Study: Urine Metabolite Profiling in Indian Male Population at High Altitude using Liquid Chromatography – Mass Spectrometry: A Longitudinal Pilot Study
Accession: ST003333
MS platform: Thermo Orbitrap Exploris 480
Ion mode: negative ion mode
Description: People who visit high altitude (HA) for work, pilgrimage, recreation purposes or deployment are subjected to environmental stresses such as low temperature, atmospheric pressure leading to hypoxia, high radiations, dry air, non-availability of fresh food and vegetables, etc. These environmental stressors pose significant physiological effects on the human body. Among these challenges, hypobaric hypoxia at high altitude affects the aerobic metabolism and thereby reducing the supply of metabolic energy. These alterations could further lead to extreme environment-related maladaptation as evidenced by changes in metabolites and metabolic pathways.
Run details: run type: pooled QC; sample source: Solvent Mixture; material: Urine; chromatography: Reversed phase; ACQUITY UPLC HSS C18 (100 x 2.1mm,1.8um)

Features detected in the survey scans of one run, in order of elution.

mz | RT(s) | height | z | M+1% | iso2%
625.357 | 452 | 2.9e6 | - | - | -
539.284 | 452 | 2.8e6 | - | - | -
263.128 | 452 | 2.0e6 | - | - | -
215.128 | 453 | 9.6e6 | - | - | -
861.373 | 453 | 9.4e6 | 1 | 38 | -
809.430 | 453 | 7.4e6 | - | - | -
419.263 | 453 | 6.2e6 | - | - | -
797.430 | 453 | 4.5e6 | 1 | 51 | -
289.038 | 453 | 3.7e6 | - | - | -
415.214 | 453 | 2.6e6 | - | - | -
507.222 | 453 | 2.3e6 | - | - | -
346.168 | 453 | 2.1e6 | - | - | -
341.196 | 454 | 1.4e7 | 1 | 16 | -
883.467 | 454 | 9.3e6 | 1 | 49 | -
384.184 | 454 | 7.4e6 | - | - | -
297.181 | 454 | 6.4e6 | - | - | -
431.137 | 454 | 5.6e6 | - | - | -
267.123 | 454 | 5.4e6 | - | - | -
871.358 | 454 | 3.2e6 | - | - | -
214.144 | 454 | 2.7e6 | - | - | -
837.388 | 454 | 2.1e6 | - | - | -
744.288 | 454 | 2.1e6 | - | - | -
639.246 | 455 | 7.3e6 | 1 | 45 | -
695.309 | 455 | 7.0e6 | - | - | -
755.347 | 455 | 6.5e6 | - | - | -
893.451 | 455 | 6.2e6 | 1 | 53 | -
899.461 | 455 | 6.1e6 | - | - | -
877.368 | 455 | 5.3e6 | - | - | -
860.423 | 455 | 4.8e6 | - | - | -
673.215 | 455 | 4.4e6 | - | - | -
428.199 | 455 | 4.3e6 | - | - | -
789.316 | 455 | 4.3e6 | - | - | -
799.445 | 455 | 4.2e6 | - | - | -
103.501 | 455 | 4.0e6 | - | - | -
897.445 | 455 | 3.2e6 | - | - | -
421.058 | 455 | 2.3e6 | - | - | -
368.152 | 455 | 2.2e6 | - | - | -
921.482 | 455 | 1.8e6 | - | - | -
553.137 | 455 | 1.8e6 | - | - | -
287.149 | 456 | 1.4e7 | - | - | -
